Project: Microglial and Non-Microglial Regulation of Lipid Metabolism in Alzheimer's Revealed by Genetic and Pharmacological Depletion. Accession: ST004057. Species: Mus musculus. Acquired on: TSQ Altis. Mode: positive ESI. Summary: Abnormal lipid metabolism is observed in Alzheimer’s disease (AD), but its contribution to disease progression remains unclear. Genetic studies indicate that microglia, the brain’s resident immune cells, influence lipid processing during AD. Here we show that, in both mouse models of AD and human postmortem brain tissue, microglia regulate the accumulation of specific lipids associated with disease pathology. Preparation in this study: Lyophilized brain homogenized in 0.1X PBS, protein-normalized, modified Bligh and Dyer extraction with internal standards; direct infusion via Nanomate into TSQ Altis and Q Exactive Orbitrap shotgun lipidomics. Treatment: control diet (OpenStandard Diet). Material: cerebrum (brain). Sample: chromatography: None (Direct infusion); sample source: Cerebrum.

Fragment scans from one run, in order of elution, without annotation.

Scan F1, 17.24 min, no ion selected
{"peakList": [[409.6909,11],[431.2051,12],[432.1979,87],[433.2301,17],[444.3832,8],[458.2098,11],[460.1469,16],[470.3072,9],[472.3129,14],[476.2791,12],[486.2478,77],[487.2984,21],[488.2424,25],[508.1935,55],[509.3992,12],[510.4017,8],[514.5396,19],[532.2559,100],[533.1491,27],[534.2748,13],[536.3321,36],[542.1795,8]]}

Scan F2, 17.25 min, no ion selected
{"peakList": [[432.2102,58],[433.2234,20],[434.4183,6],[448.2058,7],[458.3424,8],[460.2455,15],[470.3837,7],[472.2862,7],[485.5216,9],[486.3092,35],[487.2106,9],[488.3104,14],[508.1925,50],[509.4626,9],[510.4151,7],[514.3920,11],[531.2595,7],[532.2932,100],[533.2302,18],[536.3820,19],[538.2057,7],[560.3087,7]]}

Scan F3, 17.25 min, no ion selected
{"peakList": [[432.2912,64],[433.1987,12],[448.2212,5],[458.2446,5],[460.3217,17],[471.1624,6],[486.2491,41],[487.3713,18],[488.2601,15],[508.2180,43],[509.1894,26],[510.2385,6],[514.2868,18],[532.2178,100],[533.2910,21],[535.3732,6],[536.2183,30],[548.2134,6],[560.2678,6],[561.4076,6],[564.4224,8],[573.2313,10]]}

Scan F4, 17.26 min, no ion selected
{"peakList": [[431.1844,17],[432.2341,100],[433.3453,7],[458.3910,10],[460.3236,25],[470.1822,7],[471.3771,9],[486.2714,52],[487.3568,11],[488.2166,25],[501.9722,8],[508.2673,76],[509.3418,13],[514.4106,13],[515.2702,10],[531.1989,10],[532.2517,99],[533.2604,54],[534.2079,8],[535.2876,8],[536.3404,37],[560.1719,25]]}

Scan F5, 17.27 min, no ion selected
{"peakList": [[432.2963,68],[433.3137,16],[460.3093,13],[470.2284,8],[485.4196,7],[486.2513,33],[487.3091,12],[488.2983,12],[507.2768,6],[508.2825,39],[509.2586,9],[510.3687,8],[513.3017,6],[514.3489,12],[531.3623,5],[532.2346,100],[533.1672,10],[534.3739,5],[535.1868,6],[536.4374,22],[537.2057,6],[560.3739,11]]}

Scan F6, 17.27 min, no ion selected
{"peakList": [[432.2599,97],[433.3651,26],[444.6923,12],[460.2841,17],[472.3022,6],[486.2840,57],[487.2971,15],[488.2719,18],[507.1302,6],[508.2324,58],[509.2762,35],[511.3300,5],[514.4031,22],[516.1508,9],[524.2177,7],[531.2665,25],[532.2297,100],[533.2736,50],[534.3950,10],[536.2516,38],[537.3389,9],[560.3409,8]]}

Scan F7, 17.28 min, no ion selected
{"peakList": [[431.3509,11],[432.2220,71],[433.2019,18],[444.1943,5],[460.4087,8],[461.3245,8],[470.3106,9],[486.1848,44],[487.3604,10],[488.3329,20],[489.3144,10],[507.3390,6],[508.3088,56],[509.3534,13],[510.4249,7],[514.3171,15],[515.4528,5],[516.5007,5],[531.2863,13],[532.2655,100],[533.2609,29],[536.2233,38]]}

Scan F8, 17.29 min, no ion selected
{"peakList": [[431.2158,7],[432.2206,61],[433.0305,20],[448.1013,7],[460.2549,21],[470.3060,5],[484.1733,7],[486.2940,33],[487.2618,20],[488.2963,10],[508.2059,24],[509.2579,10],[510.4291,6],[514.4006,17],[530.3184,6],[531.2995,11],[532.2339,100],[533.2758,28],[536.2383,34],[542.5562,7],[548.2990,7],[560.2692,8]]}

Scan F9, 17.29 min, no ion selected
{"peakList": [[419.8112,6],[431.2226,7],[432.1787,80],[433.1762,13],[444.1594,5],[448.2029,6],[458.3394,7],[460.1082,7],[472.3007,12],[486.3293,35],[487.2309,12],[488.2557,15],[507.3039,8],[508.2425,72],[509.4363,13],[510.3292,10],[514.2463,11],[515.1817,11],[532.2042,100],[533.2549,13],[534.1270,5],[536.2677,19]]}

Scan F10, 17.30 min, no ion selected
{"peakList": [[431.5005,8],[432.2200,82],[433.2232,11],[460.2821,15],[470.2964,7],[472.3829,8],[485.2469,7],[486.2756,68],[487.2667,21],[488.3840,23],[508.2426,52],[509.2389,16],[510.2436,6],[514.1329,9],[531.1934,17],[532.2873,100],[533.1996,24],[536.2675,40],[537.3889,8],[538.4417,6],[548.1927,6],[560.2182,10]]}

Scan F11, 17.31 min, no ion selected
{"peakList": [[406.1698,9],[432.1792,98],[433.1029,13],[444.2903,13],[448.3341,8],[460.2244,15],[472.3615,9],[486.2136,53],[487.1707,16],[488.2468,19],[489.5390,9],[508.2108,59],[509.2048,14],[514.2913,27],[524.2561,11],[531.2385,8],[532.2722,100],[533.3047,21],[534.3253,13],[536.2510,35],[537.3021,9],[560.0282,8]]}

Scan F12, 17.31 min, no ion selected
{"peakList": [[432.1979,77],[433.2885,19],[448.0473,6],[460.3084,10],[470.3528,5],[485.3127,6],[486.3321,43],[487.2351,14],[488.3522,11],[489.2850,6],[508.3152,44],[509.2372,15],[514.2565,18],[515.2285,11],[531.2580,10],[532.2602,100],[533.2066,40],[536.2115,39],[537.2930,6],[558.7561,7],[560.2610,5],[564.0658,5]]}
